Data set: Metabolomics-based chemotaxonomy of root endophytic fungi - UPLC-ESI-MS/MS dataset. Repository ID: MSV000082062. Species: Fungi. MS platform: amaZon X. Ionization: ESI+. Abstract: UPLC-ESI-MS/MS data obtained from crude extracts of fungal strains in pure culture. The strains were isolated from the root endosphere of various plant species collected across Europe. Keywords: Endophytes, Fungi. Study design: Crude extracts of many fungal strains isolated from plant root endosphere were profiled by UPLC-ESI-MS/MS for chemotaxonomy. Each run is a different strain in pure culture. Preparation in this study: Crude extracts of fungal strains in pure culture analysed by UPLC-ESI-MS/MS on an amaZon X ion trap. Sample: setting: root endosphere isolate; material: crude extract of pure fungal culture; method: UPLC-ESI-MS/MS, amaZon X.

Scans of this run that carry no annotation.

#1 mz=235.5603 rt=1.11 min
mz: [217.1101, 161.1010, 175.1068, 207.0861, 189.1666, 199.1568, 216.1579, 163.1437, 176.1576, 123.1003, 137.0479, 219.9385, 191.0766, 135.1181, 147.1107, 193.0063, 121.1269, 173.0381]
intensity: [100, 47, 37, 34, 27, 27, 27, 26, 19, 16, 13, 13, 13, 12, 11, 9, 9, 9]

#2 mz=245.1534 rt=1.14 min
mz: [227.0791, 199.0882, 173.1390, 215.1739, 217.1176, 225.0752, 189.1090, 159.1233, 120.0899, 185.0437, 187.1594, 175.0634, 209.1652, 226.1738, 203.0545, 145.1127, 176.0223, 171.1830]
intensity: [100, 63, 54, 49, 37, 37, 36, 32, 29, 29, 27, 27, 26, 24, 23, 19, 19, 18]

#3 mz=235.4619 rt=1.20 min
mz: [217.1314, 175.1086, 215.0891, 189.1280, 207.0479, 173.1254, 163.1282, 199.1562, 161.0809, 145.1122, 191.0287, 220.0032, 175.8902, 147.0456, 189.8967, 176.1336, 215.2607, 216.1569]
intensity: [100, 70, 51, 39, 26, 25, 25, 24, 23, 21, 20, 19, 18, 17, 13, 13, 12, 11]

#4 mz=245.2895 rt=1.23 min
mz: [227.1165, 217.0810, 199.1444, 185.0884, 207.0426, 157.1307, 189.0913, 203.0475, 159.1111, 120.1148, 187.0954, 209.1226, 171.0726, 131.0655, 173.0905, 215.0917, 169.0901, 174.9930]
intensity: [100, 67, 49, 32, 30, 28, 28, 28, 26, 22, 22, 20, 19, 17, 17, 17, 16, 16]

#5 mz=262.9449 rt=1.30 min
mz: [245.1261, 227.0897, 199.1222, 220.0091, 189.0535, 163.0996, 217.1000, 235.0155, 243.0627, 161.1002, 177.0858, 151.1222, 207.0460, 185.1087, 133.0596, 109.1090, 159.0731, 173.0260]
intensity: [100, 44, 36, 31, 28, 27, 23, 20, 19, 18, 18, 17, 16, 16, 16, 14, 13, 12]

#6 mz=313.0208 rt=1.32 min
mz: [109.1221, 219.0907, 295.9886, 293.0204, 278.0770, 293.8047, 252.0731, 294.9877, 253.1146, 135.0425, 137.1752, 229.0531, 295.2329, 133.0964, 294.0759, 189.0531, 299.1035, 266.3343]
intensity: [100, 91, 66, 59, 55, 45, 45, 40, 40, 37, 33, 33, 33, 32, 30, 28, 28, 27]

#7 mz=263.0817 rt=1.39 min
mz: [245.1307, 227.0267, 217.1273, 199.1442, 207.0643, 161.1482, 243.1039, 177.1100, 235.0126, 227.2300, 189.0690, 171.1101, 233.0828, 163.0840, 219.9691, 137.0643, 203.0818, 143.1042]
intensity: [100, 42, 36, 36, 32, 29, 27, 26, 24, 23, 22, 19, 17, 16, 16, 16, 15, 14]

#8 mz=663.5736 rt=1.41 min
mz: [607.3060, 551.2330, 552.3053, 495.2577, 607.4669, 608.2621, 496.1838, 627.7272, 607.6910, 552.6436, 551.6469, 641.9462, 644.7537, 645.6239, 479.0542, 608.4521, 553.2186, 601.0198]
intensity: [100, 87, 39, 35, 24, 23, 12, 8, 7, 6, 6, 6, 5, 5, 5, 4, 4, 4]

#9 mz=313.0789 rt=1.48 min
mz: [257.1735, 294.9582, 293.7752, 221.1404, 287.0225, 147.1472, 250.9029, 296.0871, 239.2072, 249.0135, 307.8369, 204.1797, 295.1237, 219.2450, 121.0531, 223.9643, 291.7719, 176.1954]
intensity: [100, 67, 42, 41, 41, 40, 39, 37, 33, 32, 32, 31, 30, 30, 29, 28, 27, 27]

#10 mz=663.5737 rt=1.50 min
mz: [607.2659, 551.2640, 552.2728, 608.2727, 495.2740, 496.2837, 607.4424, 643.6384, 617.1894, 645.0383, 551.4801, 553.2009, 497.2980, 626.8792, 555.8225, 602.9608, 647.2963, 618.9503]
intensity: [100, 79, 37, 31, 27, 22, 21, 9, 8, 8, 8, 8, 7, 7, 6, 6, 6, 6]

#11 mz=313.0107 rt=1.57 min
mz: [295.0449, 293.1774, 293.9690, 123.1405, 294.2853, 297.0453, 189.1599, 200.9947, 222.9130, 101.1093, 295.3575, 308.7719, 233.1774, 107.1018, 275.9625, 291.2743, 209.0841, 282.8785]
intensity: [100, 49, 47, 32, 32, 27, 26, 23, 23, 23, 22, 19, 19, 18, 18, 17, 16, 16]

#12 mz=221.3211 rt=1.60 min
mz: [119.0663, 201.1351, 201.8985, 193.1066, 135.1405, 203.0739, 156.0528, 144.0525, 191.9905, 131.0840, 163.1150, 185.1905, 118.1467, 183.1158, 161.9907, 199.9584, 163.9627, 187.0520]
intensity: [100, 80, 46, 46, 45, 43, 35, 29, 27, 26, 20, 20, 20, 17, 16, 9, 8, 6]
